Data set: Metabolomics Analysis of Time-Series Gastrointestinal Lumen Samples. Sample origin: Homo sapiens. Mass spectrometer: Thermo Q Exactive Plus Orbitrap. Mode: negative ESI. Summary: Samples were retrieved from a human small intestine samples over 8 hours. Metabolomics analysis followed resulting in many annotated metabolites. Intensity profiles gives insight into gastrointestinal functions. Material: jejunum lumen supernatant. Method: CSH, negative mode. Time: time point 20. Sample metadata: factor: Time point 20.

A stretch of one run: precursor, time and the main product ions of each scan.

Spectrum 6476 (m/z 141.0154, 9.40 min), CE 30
77.2034 (81), 80.1076 (100), 92.2272 (84), 112.7300 (91), 116.0975 (89)

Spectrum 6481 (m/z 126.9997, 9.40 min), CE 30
71.3451 (100), 75.0937 (84), 83.8618 (87), 84.2809 (88), 91.5203 (72), 103.2489 (85), 115.9231 (82)

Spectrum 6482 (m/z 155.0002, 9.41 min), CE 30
72.9915 (100), 92.8923 (7), 154.9994 (9)

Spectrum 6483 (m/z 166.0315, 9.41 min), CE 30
72.3361 (96), 82.3831 (100), 83.5176 (82), 105.1020 (98), 159.7767 (86)

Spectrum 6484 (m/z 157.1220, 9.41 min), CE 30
75.0070 (24), 79.9829 (2), 84.0307 (2), 84.1051 (3), 86.8710 (2), 89.0228 (5), 93.0524 (4), 96.1051 (2), 98.9376 (21), 113.0954 (4), 113.9247 (92), 157.1220 (100)

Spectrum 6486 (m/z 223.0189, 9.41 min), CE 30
99.0049 (4), 141.0154 (100), 141.0520 (2)

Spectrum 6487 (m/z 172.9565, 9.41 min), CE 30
76.9685 (2), 154.9154 (1), 154.9458 (100), 172.9565 (19)

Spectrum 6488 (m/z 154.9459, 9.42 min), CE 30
72.9917 (13), 73.0276 (2), 78.0117 (1), 82.9882 (1), 154.9458 (100)

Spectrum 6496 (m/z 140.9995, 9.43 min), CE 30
75.6442 (100)

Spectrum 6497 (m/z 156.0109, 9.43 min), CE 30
78.9719 (1), 79.9793 (4), 92.0490 (52), 156.0110 (100)

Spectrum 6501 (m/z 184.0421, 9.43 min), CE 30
76.9686 (5), 94.9791 (4), 139.1476 (1), 161.9443 (1), 166.0319 (10), 166.0455 (1), 182.0270 (2), 184.0421 (100)

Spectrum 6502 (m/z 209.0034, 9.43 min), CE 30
76.9685 (4), 78.9568 (3), 84.9891 (3), 126.9997 (100), 130.0082 (3), 141.0157 (21), 166.9822 (6), 191.0546 (4), 200.9698 (3)

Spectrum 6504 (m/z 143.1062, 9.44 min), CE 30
115.6866 (19), 143.1068 (100)

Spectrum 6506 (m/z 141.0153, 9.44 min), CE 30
71.0179 (76), 71.8894 (86), 71.9091 (75), 73.8854 (77), 83.0980 (86), 84.9811 (85), 84.9869 (100), 92.9555 (83), 93.1232 (89), 95.8667 (81), 104.9850 (82), 109.0140 (80), 112.9461 (85), 119.0286 (73), 120.0352 (76), 120.0447 (72), 121.9480 (89), 123.9996 (79), 134.0284 (86), 138.0067 (86)

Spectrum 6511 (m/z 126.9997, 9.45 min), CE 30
74.8458 (96), 80.0745 (99), 85.0706 (88), 94.1486 (100)

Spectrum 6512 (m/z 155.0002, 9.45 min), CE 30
72.9916 (100), 73.0277 (10), 94.9787 (12), 100.9910 (7)

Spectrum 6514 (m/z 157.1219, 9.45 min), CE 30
75.0072 (25), 89.0227 (5), 93.0524 (9), 98.9375 (20), 113.0956 (5), 113.9247 (75), 157.1218 (100)

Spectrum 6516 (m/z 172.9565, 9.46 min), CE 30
76.9683 (2), 154.9458 (100), 154.9766 (1), 172.9565 (20)

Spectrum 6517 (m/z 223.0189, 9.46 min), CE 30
99.0048 (3), 141.0154 (100), 141.0512 (3)

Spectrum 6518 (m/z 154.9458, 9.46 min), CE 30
72.9916 (13), 73.0279 (3), 92.0489 (1), 154.9459 (100)

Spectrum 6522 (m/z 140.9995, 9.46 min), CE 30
71.1049 (83), 73.9746 (73), 76.9945 (86), 82.1034 (82), 82.9684 (100), 83.9529 (84), 86.0410 (94), 86.1179 (77), 94.9682 (97), 100.0584 (89), 104.0235 (85), 107.0344 (86), 114.1050 (92), 116.9583 (95), 130.0848 (95), 130.9439 (96)

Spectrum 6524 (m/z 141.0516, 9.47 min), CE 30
74.7611 (100), 75.9977 (76), 102.4813 (86), 134.7308 (94)

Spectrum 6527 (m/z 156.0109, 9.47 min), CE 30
78.9720 (2), 79.9795 (3), 92.0490 (46), 156.0110 (100)

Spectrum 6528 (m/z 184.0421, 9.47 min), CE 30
76.9684 (6), 78.9841 (1), 94.9791 (4), 100.0425 (1), 166.0317 (9), 182.0269 (1), 184.0421 (100)

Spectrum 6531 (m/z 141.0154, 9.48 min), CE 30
107.1671 (99), 124.2690 (100), 136.0901 (100)

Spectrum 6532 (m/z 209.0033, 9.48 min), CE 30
76.9684 (5), 84.9890 (4), 126.9998 (100), 127.0362 (6), 141.0159 (25), 166.9811 (4), 191.0546 (4), 201.1448 (5)

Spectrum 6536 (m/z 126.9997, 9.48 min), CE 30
80.4963 (100)

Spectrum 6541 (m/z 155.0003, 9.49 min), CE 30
72.9916 (100), 73.0278 (9)

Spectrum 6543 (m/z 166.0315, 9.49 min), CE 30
166.0971 (100)

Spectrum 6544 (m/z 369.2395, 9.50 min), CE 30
73.9682 (87), 202.9873 (94), 220.9057 (97), 254.9059 (100), 315.3476 (87)
